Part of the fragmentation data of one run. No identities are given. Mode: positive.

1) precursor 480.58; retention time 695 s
<peaks>
[184.89, 0.063]
[242.93, 0.054]
[243.94, 0.070]
[256.26, 0.079]
[270.32, 0.058]
[312.33, 0.055]
[332.19, 0.067]
[362.96, 0.054]
[365.16, 0.075]
[385.23, 0.072]
[413.26, 0.070]
[441.29, 0.060]
[461.23, 0.054]
[464.65, 0.067]
[478.28, 0.037]
[478.50, 0.048]
[478.54, 0.091]
[480.25, 0.072]
[480.40, 0.063]
[480.55, 1.000]
[480.62, 0.055]
[480.66, 0.060]
</peaks>

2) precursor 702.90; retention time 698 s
<peaks>
[158.96, 0.229]
[226.95, 0.701]
[227.96, 0.038]
[289.10, 0.082]
[294.94, 0.049]
[345.16, 0.041]
[362.63, 0.031]
[362.93, 0.286]
[401.28, 0.033]
[430.92, 1.000]
[431.92, 0.141]
[432.91, 0.036]
[456.84, 0.044]
[498.90, 0.239]
[566.89, 0.208]
[567.89, 0.050]
[634.87, 0.052]
[698.99, 0.143]
[699.49, 0.237]
[700.00, 0.051]
[700.50, 0.055]
[702.86, 0.050]
</peaks>

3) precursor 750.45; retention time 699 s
<peaks>
[158.96, 0.032]
[226.95, 0.060]
[693.34, 0.053]
[709.38, 1.000]
[710.38, 0.356]
[711.38, 0.421]
[712.38, 0.241]
[713.39, 0.054]
[747.85, 0.031]
[750.41, 0.039]
</peaks>

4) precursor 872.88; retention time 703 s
<peaks>
[158.96, 0.235]
[226.95, 1.000]
[230.99, 0.103]
[265.97, 0.097]
[294.94, 0.119]
[325.23, 0.101]
[350.81, 0.089]
[362.93, 0.296]
[373.15, 0.093]
[430.91, 0.151]
[437.17, 0.091]
[498.90, 0.221]
[566.89, 0.173]
[573.50, 0.101]
[702.87, 0.161]
[716.86, 0.097]
[827.34, 0.109]
[860.72, 0.093]
[869.68, 0.161]
[871.02, 0.097]
[871.12, 0.107]
[872.55, 0.125]
</peaks>

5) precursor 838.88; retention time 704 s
<peaks>
[158.96, 0.235]
[219.15, 0.072]
[226.95, 1.000]
[227.96, 0.110]
[228.51, 0.071]
[294.94, 0.090]
[362.93, 0.126]
[430.91, 0.173]
[494.56, 0.088]
[564.26, 0.134]
[566.89, 0.221]
[567.89, 0.080]
[568.88, 0.081]
[634.87, 0.237]
[636.87, 0.064]
[671.15, 0.069]
[702.87, 0.118]
[703.86, 0.094]
[704.86, 0.066]
[770.86, 0.119]
[772.86, 0.072]
[838.60, 0.076]
</peaks>

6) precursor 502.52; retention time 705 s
<peaks>
[158.96, 0.044]
[186.88, 0.045]
[226.95, 0.091]
[226.98, 0.038]
[227.95, 0.098]
[243.94, 0.047]
[263.13, 0.041]
[280.27, 0.041]
[312.06, 0.045]
[320.86, 0.081]
[362.93, 0.045]
[366.95, 0.041]
[414.91, 0.042]
[431.61, 0.042]
[438.25, 0.038]
[446.39, 0.042]
[458.99, 0.041]
[472.31, 0.052]
[479.84, 0.038]
[499.31, 0.048]
[500.51, 0.152]
[502.49, 1.000]
</peaks>

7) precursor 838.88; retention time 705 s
<peaks>
[98.33, 0.062]
[146.42, 0.054]
[158.96, 0.161]
[221.63, 0.071]
[226.95, 1.000]
[227.96, 0.096]
[294.94, 0.134]
[352.36, 0.065]
[362.93, 0.144]
[430.91, 0.172]
[431.92, 0.065]
[498.90, 0.085]
[507.15, 0.061]
[566.89, 0.362]
[567.88, 0.052]
[634.77, 0.062]
[634.88, 0.249]
[698.99, 0.060]
[702.86, 0.500]
[703.86, 0.062]
[770.85, 0.109]
[838.84, 0.076]
</peaks>

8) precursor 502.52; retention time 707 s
<peaks>
[158.96, 0.054]
[226.95, 0.067]
[227.95, 0.025]
[228.96, 0.058]
[263.12, 0.025]
[277.18, 0.023]
[301.18, 0.046]
[320.86, 0.023]
[358.89, 0.029]
[362.92, 0.024]
[366.91, 0.024]
[388.85, 0.046]
[418.39, 0.027]
[430.91, 0.024]
[433.31, 0.025]
[456.82, 0.026]
[460.46, 0.023]
[472.21, 0.027]
[498.84, 0.023]
[500.51, 0.102]
[502.49, 1.000]
[502.87, 0.026]
</peaks>

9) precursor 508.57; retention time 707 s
<peaks>
[95.09, 0.054]
[158.96, 0.077]
[184.88, 0.072]
[210.12, 0.082]
[226.95, 0.114]
[256.26, 0.114]
[257.28, 0.064]
[259.10, 0.058]
[268.27, 0.058]
[283.17, 0.055]
[284.30, 0.118]
[344.14, 0.058]
[371.16, 0.197]
[441.28, 0.064]
[443.23, 0.057]
[467.34, 0.053]
[471.80, 0.097]
[506.41, 0.058]
[506.55, 0.152]
[506.60, 0.119]
[508.33, 0.092]
[508.54, 1.000]
</peaks>

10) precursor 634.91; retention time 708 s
<peaks>
[90.98, 0.085]
[128.14, 0.092]
[158.96, 0.645]
[183.27, 0.092]
[190.76, 0.095]
[226.95, 1.000]
[229.97, 0.094]
[231.81, 0.080]
[282.31, 0.077]
[294.94, 0.152]
[362.92, 0.596]
[380.91, 0.082]
[430.92, 0.860]
[489.80, 0.085]
[498.91, 0.160]
[499.90, 0.105]
[536.59, 0.080]
[560.80, 0.082]
[631.44, 0.117]
[632.45, 0.109]
[632.58, 0.104]
[633.40, 0.149]
</peaks>

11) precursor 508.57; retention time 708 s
<peaks>
[192.10, 0.078]
[226.95, 0.097]
[228.23, 0.081]
[228.89, 0.073]
[256.26, 0.071]
[257.27, 0.073]
[284.29, 0.094]
[306.91, 0.076]
[358.37, 0.091]
[371.17, 0.070]
[379.91, 0.068]
[389.16, 0.068]
[414.81, 0.083]
[439.15, 0.159]
[465.01, 0.073]
[489.85, 0.070]
[505.50, 0.068]
[506.56, 0.136]
[508.30, 0.136]
[508.49, 0.094]
[508.55, 1.000]
[508.66, 0.084]
</peaks>

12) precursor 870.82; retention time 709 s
<peaks>
[67.56, 0.064]
[113.16, 0.066]
[158.96, 0.139]
[180.07, 0.069]
[226.95, 1.000]
[321.14, 0.077]
[329.26, 0.073]
[362.17, 0.064]
[362.93, 0.118]
[430.91, 0.266]
[498.90, 0.136]
[507.94, 0.083]
[566.89, 0.172]
[567.90, 0.061]
[605.92, 0.079]
[625.67, 0.063]
[634.87, 0.080]
[734.83, 0.069]
[833.28, 0.093]
[866.77, 0.088]
[867.58, 0.085]
[870.67, 0.130]
</peaks>

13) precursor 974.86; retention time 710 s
<peaks>
[51.94, 0.099]
[226.95, 0.359]
[251.77, 0.077]
[294.94, 0.110]
[336.93, 0.088]
[359.24, 0.078]
[362.93, 0.381]
[430.92, 0.553]
[494.57, 1.000]
[495.57, 0.268]
[496.58, 0.205]
[498.91, 0.110]
[556.90, 0.077]
[560.84, 0.077]
[566.88, 0.161]
[634.87, 0.077]
[702.87, 0.121]
[770.86, 0.081]
[838.85, 0.180]
[906.83, 0.102]
[952.39, 0.080]
[974.83, 0.180]
</peaks>

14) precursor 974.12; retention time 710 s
<peaks>
[158.96, 0.128]
[226.95, 0.663]
[228.96, 0.102]
[268.98, 0.097]
[315.02, 0.092]
[359.11, 0.077]
[362.93, 0.493]
[430.92, 0.383]
[431.92, 0.116]
[494.57, 1.000]
[495.57, 0.361]
[496.58, 0.143]
[498.91, 0.182]
[566.89, 0.146]
[634.89, 0.094]
[687.50, 0.088]
[702.87, 0.248]
[703.86, 0.083]
[729.84, 0.082]
[770.85, 0.180]
[786.27, 0.080]
[838.84, 0.185]
</peaks>

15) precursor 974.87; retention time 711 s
<peaks>
[158.96, 0.115]
[226.95, 0.243]
[294.94, 0.086]
[362.93, 0.246]
[430.92, 0.278]
[471.96, 0.048]
[494.57, 1.000]
[495.44, 0.051]
[495.57, 0.347]
[497.58, 0.046]
[498.91, 0.116]
[566.90, 0.104]
[634.88, 0.066]
[702.88, 0.104]
[770.85, 0.064]
[818.82, 0.047]
[838.85, 0.386]
[839.86, 0.052]
[903.63, 0.046]
[906.83, 0.122]
[941.33, 0.048]
[974.82, 0.288]
</peaks>

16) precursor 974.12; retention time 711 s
<peaks>
[130.08, 0.073]
[158.96, 0.152]
[165.01, 0.064]
[200.96, 0.086]
[226.95, 0.746]
[265.99, 0.081]
[294.94, 0.079]
[296.95, 0.070]
[306.20, 0.087]
[337.72, 0.066]
[362.93, 0.365]
[430.92, 0.322]
[494.57, 1.000]
[495.57, 0.281]
[495.64, 0.084]
[566.89, 0.081]
[702.87, 0.354]
[703.89, 0.092]
[770.86, 0.167]
[838.84, 0.284]
[839.85, 0.090]
[906.84, 0.083]
</peaks>

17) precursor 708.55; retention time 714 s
<peaks>
[226.95, 0.057]
[338.90, 0.053]
[362.93, 0.079]
[382.34, 0.055]
[383.14, 0.058]
[439.20, 0.376]
[440.21, 0.072]
[495.27, 0.912]
[496.27, 0.560]
[497.27, 0.162]
[498.90, 0.055]
[551.33, 0.828]
[552.33, 0.228]
[553.33, 0.125]
[607.39, 0.295]
[608.40, 0.150]
[663.12, 0.052]
[663.45, 0.844]
[664.46, 0.367]
[665.46, 0.111]
[666.46, 0.102]
[708.51, 1.000]
</peaks>

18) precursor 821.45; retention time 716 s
<peaks>
[148.94, 0.051]
[155.13, 0.048]
[155.27, 0.050]
[158.96, 0.071]
[160.14, 0.051]
[161.11, 0.157]
[162.13, 0.049]
[163.13, 0.052]
[164.14, 0.108]
[226.95, 0.181]
[227.98, 0.062]
[256.97, 0.068]
[282.60, 0.066]
[339.29, 0.057]
[352.84, 0.063]
[362.92, 0.116]
[430.92, 0.134]
[488.82, 0.087]
[685.44, 1.000]
[686.44, 0.407]
[687.45, 0.156]
[821.59, 0.112]
</peaks>

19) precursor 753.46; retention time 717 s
<peaks>
[79.19, 0.030]
[226.95, 0.047]
[242.93, 0.036]
[488.87, 0.031]
[654.31, 0.040]
[685.44, 1.000]
[685.65, 0.034]
[686.44, 0.457]
[687.44, 0.150]
[688.45, 0.044]
[693.36, 0.049]
[694.34, 0.032]
[695.35, 0.051]
[703.45, 0.047]
[708.95, 0.035]
[709.38, 0.587]
[710.38, 0.281]
[711.38, 0.413]
[712.39, 0.140]
[713.39, 0.079]
[751.52, 0.055]
[753.43, 0.088]
</peaks>

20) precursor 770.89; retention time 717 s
<peaks>
[87.23, 0.083]
[108.08, 0.198]
[113.12, 0.078]
[158.96, 0.332]
[226.95, 1.000]
[227.47, 0.083]
[362.93, 0.198]
[363.93, 0.120]
[430.92, 0.677]
[437.18, 0.079]
[437.80, 0.079]
[438.28, 0.102]
[441.27, 0.097]
[469.92, 0.092]
[473.07, 0.081]
[498.90, 0.519]
[499.89, 0.081]
[566.89, 0.228]
[634.88, 0.138]
[685.44, 0.097]
[702.87, 0.118]
[770.85, 0.099]
</peaks>

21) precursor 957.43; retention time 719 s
<peaks>
[158.96, 0.150]
[211.35, 0.104]
[216.92, 0.100]
[226.95, 1.000]
[227.95, 0.118]
[291.16, 0.120]
[294.94, 0.215]
[296.22, 0.087]
[297.24, 0.091]
[343.29, 0.104]
[362.93, 0.136]
[430.92, 0.130]
[480.51, 0.089]
[495.52, 0.091]
[514.05, 0.091]
[626.26, 0.102]
[685.44, 0.455]
[686.44, 0.173]
[702.86, 0.094]
[737.86, 0.091]
[955.61, 0.108]
[957.62, 0.102]
</peaks>

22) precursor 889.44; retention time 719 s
<peaks>
[50.92, 0.092]
[82.38, 0.103]
[158.97, 0.129]
[161.13, 0.099]
[226.95, 1.000]
[226.99, 0.121]
[227.96, 0.154]
[362.93, 0.232]
[374.93, 0.103]
[379.92, 0.107]
[494.56, 0.110]
[505.45, 0.118]
[566.88, 0.140]
[609.27, 0.140]
[610.28, 0.101]
[636.41, 0.099]
[685.44, 0.252]
[686.45, 0.121]
[735.78, 0.096]
[765.80, 0.105]
[887.55, 0.134]
[887.63, 0.134]
</peaks>

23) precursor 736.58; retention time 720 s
<peaks>
[90.03, 0.111]
[158.96, 0.483]
[220.17, 0.117]
[226.95, 1.000]
[227.95, 0.121]
[301.19, 0.121]
[362.93, 0.468]
[388.89, 0.125]
[430.92, 0.683]
[431.92, 0.121]
[439.20, 0.155]
[498.90, 0.530]
[499.08, 0.128]
[566.89, 0.174]
[685.43, 0.117]
[702.46, 0.111]
[702.86, 0.113]
[733.83, 0.136]
[734.54, 0.123]
[736.50, 0.306]
[736.54, 0.389]
[736.65, 0.157]
</peaks>

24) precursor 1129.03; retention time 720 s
<peaks>
[48.42, 0.091]
[52.52, 0.084]
[158.96, 0.157]
[222.65, 0.093]
[226.95, 0.369]
[362.93, 0.153]
[430.91, 0.197]
[431.92, 0.116]
[466.54, 1.000]
[467.54, 0.159]
[498.90, 0.100]
[566.88, 0.107]
[663.45, 0.103]
[685.43, 0.124]
[686.45, 0.122]
[839.86, 0.105]
[964.79, 0.090]
[974.86, 0.090]
[1059.69, 0.093]
[1060.78, 0.107]
[1098.28, 0.098]
[1128.99, 0.131]
</peaks>

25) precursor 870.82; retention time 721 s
<peaks>
[158.96, 0.233]
[205.11, 0.089]
[213.96, 0.075]
[214.11, 0.072]
[226.95, 1.000]
[268.96, 0.092]
[294.94, 0.096]
[298.91, 0.080]
[320.87, 0.078]
[362.93, 0.223]
[430.92, 0.231]
[449.15, 0.078]
[498.90, 0.268]
[565.15, 0.072]
[566.89, 0.100]
[634.88, 0.140]
[663.29, 0.081]
[702.87, 0.091]
[734.80, 0.078]
[751.84, 0.080]
[868.59, 0.073]
[870.72, 0.075]
</peaks>

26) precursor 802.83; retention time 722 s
<peaks>
[95.16, 0.085]
[136.11, 0.407]
[137.11, 0.089]
[143.94, 0.085]
[146.12, 1.000]
[147.12, 0.098]
[158.96, 0.333]
[159.97, 0.096]
[210.54, 0.087]
[226.95, 0.614]
[247.00, 0.083]
[294.94, 0.158]
[324.92, 0.085]
[327.01, 0.087]
[362.93, 0.202]
[430.92, 0.348]
[498.90, 0.294]
[553.09, 0.105]
[566.88, 0.141]
[577.35, 0.094]
[634.89, 0.111]
[770.85, 0.092]
</peaks>

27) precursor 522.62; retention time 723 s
<peaks>
[184.88, 0.016]
[197.22, 0.018]
[226.95, 0.014]
[270.28, 0.027]
[270.32, 0.023]
[284.29, 0.019]
[307.13, 0.023]
[321.45, 0.016]
[326.38, 0.016]
[375.56, 0.017]
[392.32, 0.014]
[417.18, 0.015]
[424.85, 0.014]
[430.92, 0.014]
[441.28, 0.013]
[453.19, 0.015]
[464.53, 0.016]
[467.95, 0.016]
[520.47, 0.014]
[520.59, 0.054]
[520.78, 0.015]
[522.60, 1.000]
</peaks>

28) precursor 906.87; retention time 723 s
<peaks>
[109.36, 0.052]
[158.96, 0.064]
[216.93, 0.069]
[226.95, 1.000]
[227.03, 0.056]
[245.12, 0.053]
[283.26, 0.073]
[294.94, 0.144]
[301.17, 0.052]
[362.93, 0.295]
[365.20, 0.053]
[365.93, 0.054]
[430.91, 0.197]
[433.92, 0.066]
[498.90, 0.124]
[566.89, 0.123]
[607.25, 0.054]
[631.25, 0.079]
[634.88, 0.198]
[770.85, 0.163]
[838.85, 0.079]
[844.77, 0.054]
</peaks>

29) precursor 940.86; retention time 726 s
<peaks>
[158.96, 0.102]
[226.95, 1.000]
[243.96, 0.102]
[277.17, 0.214]
[294.94, 0.102]
[362.93, 0.318]
[430.91, 0.281]
[494.57, 0.139]
[498.90, 0.191]
[566.88, 0.208]
[591.27, 0.125]
[633.09, 0.110]
[685.44, 0.131]
[702.86, 0.123]
[702.91, 0.139]
[770.85, 0.183]
[771.85, 0.100]
[838.83, 0.150]
[872.82, 0.116]
[911.46, 0.102]
[938.79, 0.102]
[940.55, 0.114]
</peaks>

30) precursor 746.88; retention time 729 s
<peaks>
[62.85, 0.052]
[214.65, 0.055]
[226.95, 0.082]
[272.97, 0.057]
[310.83, 0.060]
[317.06, 0.062]
[325.04, 0.054]
[333.18, 0.052]
[417.30, 0.054]
[430.91, 0.098]
[472.90, 0.057]
[544.95, 0.052]
[693.36, 0.124]
[701.75, 0.054]
[709.38, 1.000]
[709.46, 0.082]
[709.56, 0.063]
[710.38, 0.543]
[711.38, 0.094]
[712.41, 0.056]
[739.06, 0.059]
[746.85, 0.256]
</peaks>

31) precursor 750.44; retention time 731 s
<peaks>
[146.11, 0.039]
[158.96, 0.041]
[226.95, 0.172]
[362.92, 0.031]
[430.91, 0.067]
[447.91, 0.046]
[498.91, 0.031]
[566.89, 0.031]
[685.43, 0.069]
[686.43, 0.076]
[693.35, 0.050]
[696.34, 0.035]
[709.38, 1.000]
[709.49, 0.047]
[710.38, 0.579]
[711.38, 0.496]
[712.38, 0.279]
[713.39, 0.045]
[746.85, 0.072]
[747.85, 0.104]
[748.85, 0.043]
[750.41, 0.067]
</peaks>

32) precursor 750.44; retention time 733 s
<peaks>
[83.34, 0.039]
[153.57, 0.045]
[281.91, 0.042]
[313.30, 0.043]
[430.92, 0.067]
[466.53, 0.046]
[553.00, 0.041]
[655.31, 0.055]
[683.56, 0.041]
[685.43, 0.200]
[686.44, 0.061]
[693.35, 0.068]
[694.36, 0.058]
[695.35, 0.053]
[696.34, 0.040]
[709.38, 1.000]
[710.38, 0.542]
[711.38, 0.307]
[712.38, 0.183]
[713.38, 0.094]
[746.86, 0.041]
[747.84, 0.084]
</peaks>

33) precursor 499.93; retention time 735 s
<peaks>
[82.85, 0.040]
[90.98, 0.061]
[158.96, 0.217]
[226.85, 0.042]
[226.95, 1.000]
[227.32, 0.041]
[227.95, 0.074]
[228.56, 0.055]
[294.94, 0.064]
[296.95, 0.035]
[362.92, 0.309]
[380.50, 0.035]
[388.86, 0.055]
[399.24, 0.040]
[430.91, 0.065]
[465.52, 0.040]
[470.30, 0.036]
[496.36, 0.038]
[496.57, 0.340]
[497.57, 0.088]
[498.21, 0.036]
[498.36, 0.039]
</peaks>

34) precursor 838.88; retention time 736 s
<peaks>
[67.85, 0.048]
[92.66, 0.051]
[134.17, 0.044]
[158.96, 0.170]
[226.95, 1.000]
[227.95, 0.076]
[283.26, 0.050]
[294.93, 0.097]
[307.37, 0.062]
[347.77, 0.049]
[362.93, 0.248]
[363.92, 0.065]
[430.92, 0.234]
[566.89, 0.256]
[567.91, 0.063]
[568.88, 0.066]
[634.88, 0.134]
[663.45, 0.043]
[702.86, 0.140]
[703.87, 0.096]
[770.85, 0.087]
[771.84, 0.055]
</peaks>

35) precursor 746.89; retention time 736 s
<peaks>
[123.01, 0.051]
[171.09, 0.049]
[209.13, 0.055]
[226.95, 0.106]
[226.98, 0.044]
[272.20, 0.056]
[357.07, 0.048]
[360.26, 0.061]
[362.93, 0.064]
[430.91, 0.048]
[577.37, 0.051]
[637.28, 0.044]
[653.32, 0.062]
[670.20, 0.049]
[693.33, 0.052]
[694.88, 0.055]
[709.38, 1.000]
[710.39, 0.246]
[711.38, 0.179]
[717.09, 0.055]
[743.48, 0.059]
[746.85, 0.153]
</peaks>

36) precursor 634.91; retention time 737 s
<peaks>
[65.90, 0.080]
[116.61, 0.103]
[156.73, 0.100]
[158.96, 0.562]
[226.95, 1.000]
[298.92, 0.080]
[352.20, 0.082]
[362.93, 0.810]
[393.83, 0.077]
[430.92, 0.602]
[432.93, 0.077]
[464.52, 0.080]
[469.95, 0.102]
[494.58, 0.078]
[498.90, 0.228]
[499.91, 0.078]
[510.56, 0.102]
[536.30, 0.075]
[566.89, 0.187]
[631.46, 0.095]
[634.66, 0.085]
[634.69, 0.085]
</peaks>

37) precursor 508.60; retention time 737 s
<peaks>
[184.17, 0.088]
[216.95, 0.071]
[218.93, 0.077]
[226.95, 0.200]
[242.30, 0.071]
[256.26, 0.101]
[256.30, 0.088]
[280.58, 0.070]
[284.30, 0.130]
[303.89, 0.071]
[334.18, 0.084]
[371.17, 0.081]
[392.91, 0.075]
[437.25, 0.073]
[438.06, 0.073]
[440.17, 0.082]
[464.55, 0.071]
[502.35, 0.079]
[505.82, 0.088]
[506.54, 0.132]
[508.44, 0.071]
[508.58, 1.000]
</peaks>

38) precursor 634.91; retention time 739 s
<peaks>
[158.96, 0.587]
[160.97, 0.079]
[164.29, 0.063]
[222.61, 0.083]
[226.95, 1.000]
[282.34, 0.063]
[286.30, 0.065]
[294.94, 0.266]
[362.92, 0.902]
[363.94, 0.153]
[364.93, 0.079]
[430.91, 0.657]
[431.92, 0.175]
[472.91, 0.066]
[495.59, 0.073]
[498.90, 0.139]
[563.39, 0.069]
[566.89, 0.192]
[598.40, 0.069]
[631.45, 0.065]
[631.56, 0.079]
[632.69, 0.065]
</peaks>

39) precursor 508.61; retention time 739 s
<peaks>
[206.99, 0.092]
[223.09, 0.070]
[226.95, 0.115]
[243.29, 0.070]
[254.01, 0.075]
[256.27, 0.168]
[256.31, 0.147]
[278.28, 0.077]
[279.15, 0.078]
[284.29, 0.088]
[358.29, 0.072]
[371.17, 0.080]
[437.25, 0.085]
[439.15, 0.105]
[441.30, 0.092]
[445.80, 0.088]
[453.78, 0.075]
[505.32, 0.075]
[506.50, 0.072]
[506.53, 0.097]
[508.58, 1.000]
[508.68, 0.093]
</peaks>

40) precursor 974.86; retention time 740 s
<peaks>
[226.95, 0.667]
[227.96, 0.170]
[294.94, 0.102]
[294.97, 0.083]
[362.93, 0.305]
[364.93, 0.074]
[430.92, 0.266]
[466.53, 0.109]
[494.56, 0.109]
[494.72, 0.077]
[498.90, 0.142]
[556.92, 0.077]
[566.89, 0.260]
[624.86, 0.073]
[634.88, 0.270]
[635.87, 0.096]
[702.87, 1.000]
[769.35, 0.081]
[770.86, 0.240]
[838.84, 0.315]
[906.82, 0.144]
[974.60, 0.089]
</peaks>

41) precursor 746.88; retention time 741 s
<peaks>
[115.11, 0.043]
[200.95, 0.042]
[226.95, 0.122]
[243.28, 0.045]
[315.20, 0.043]
[327.16, 0.052]
[359.16, 0.045]
[422.89, 0.046]
[430.91, 0.044]
[494.57, 0.067]
[566.89, 0.042]
[608.88, 0.070]
[631.44, 0.046]
[693.35, 0.076]
[695.34, 0.087]
[709.38, 1.000]
[709.56, 0.044]
[710.38, 0.307]
[711.38, 0.171]
[744.07, 0.052]
[744.83, 0.061]
[746.85, 0.286]
</peaks>

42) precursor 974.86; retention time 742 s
<peaks>
[158.96, 0.097]
[226.95, 1.000]
[285.01, 0.086]
[294.94, 0.262]
[362.93, 0.480]
[430.92, 0.411]
[466.54, 0.146]
[498.90, 0.128]
[523.60, 0.090]
[566.89, 0.254]
[634.88, 0.144]
[702.87, 0.526]
[703.88, 0.128]
[704.87, 0.097]
[705.90, 0.078]
[770.86, 0.234]
[771.85, 0.089]
[777.14, 0.078]
[838.84, 0.569]
[839.37, 0.081]
[906.84, 0.310]
[940.82, 0.088]
</peaks>

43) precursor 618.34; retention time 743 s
<peaks>
[162.74, 0.110]
[226.95, 0.226]
[311.94, 0.145]
[315.06, 0.507]
[316.06, 0.148]
[317.05, 0.334]
[333.07, 0.907]
[335.06, 0.333]
[362.93, 0.183]
[480.94, 0.119]
[521.22, 0.958]
[522.23, 0.365]
[523.22, 0.610]
[524.23, 0.203]
[562.25, 0.112]
[577.29, 1.000]
[578.29, 0.936]
[579.29, 0.648]
[580.29, 0.221]
[614.76, 0.122]
[615.43, 0.112]
[615.59, 0.110]
</peaks>

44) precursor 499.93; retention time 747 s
<peaks>
[74.32, 0.038]
[93.25, 0.034]
[110.41, 0.052]
[156.03, 0.035]
[158.96, 0.264]
[162.94, 0.062]
[163.69, 0.042]
[226.95, 1.000]
[227.95, 0.033]
[261.15, 0.033]
[263.12, 0.033]
[294.94, 0.064]
[318.86, 0.058]
[362.92, 0.198]
[362.98, 0.034]
[363.14, 0.033]
[363.93, 0.036]
[375.30, 0.034]
[415.01, 0.033]
[430.92, 0.060]
[496.57, 0.234]
[497.57, 0.140]
</peaks>

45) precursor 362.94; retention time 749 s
<peaks>
[90.96, 0.034]
[158.94, 0.559]
[158.97, 0.031]
[226.92, 1.000]
[361.09, 0.037]
[362.64, 0.035]
[363.19, 0.047]
</peaks>

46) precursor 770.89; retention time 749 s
<peaks>
[158.94, 0.340]
[226.92, 1.000]
[227.92, 0.129]
[235.09, 0.050]
[243.13, 0.051]
[298.88, 0.077]
[302.93, 0.049]
[362.87, 0.312]
[378.83, 0.053]
[430.85, 0.373]
[431.85, 0.079]
[432.85, 0.052]
[498.82, 0.599]
[500.85, 0.058]
[565.04, 0.063]
[566.80, 0.169]
[568.80, 0.065]
[573.75, 0.051]
[599.79, 0.051]
[634.77, 0.161]
[702.75, 0.120]
[770.54, 0.054]
</peaks>

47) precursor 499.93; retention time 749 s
<peaks>
[83.53, 0.043]
[90.96, 0.057]
[158.94, 0.208]
[186.05, 0.034]
[226.92, 1.000]
[227.92, 0.052]
[294.89, 0.150]
[295.90, 0.036]
[328.48, 0.046]
[362.87, 0.154]
[362.91, 0.042]
[364.08, 0.039]
[375.32, 0.045]
[401.21, 0.035]
[430.84, 0.067]
[431.18, 0.042]
[470.62, 0.044]
[490.37, 0.042]
[495.49, 0.035]
[496.49, 0.284]
[497.25, 0.061]
[497.50, 0.050]
</peaks>

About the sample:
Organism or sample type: Cyanobacteria
Acquired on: maXis
Preparation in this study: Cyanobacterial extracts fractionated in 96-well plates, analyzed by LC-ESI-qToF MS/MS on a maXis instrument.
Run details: method: LC-ESI-qToF MS/MS, maXis
Study: Cyanobacteria
Repository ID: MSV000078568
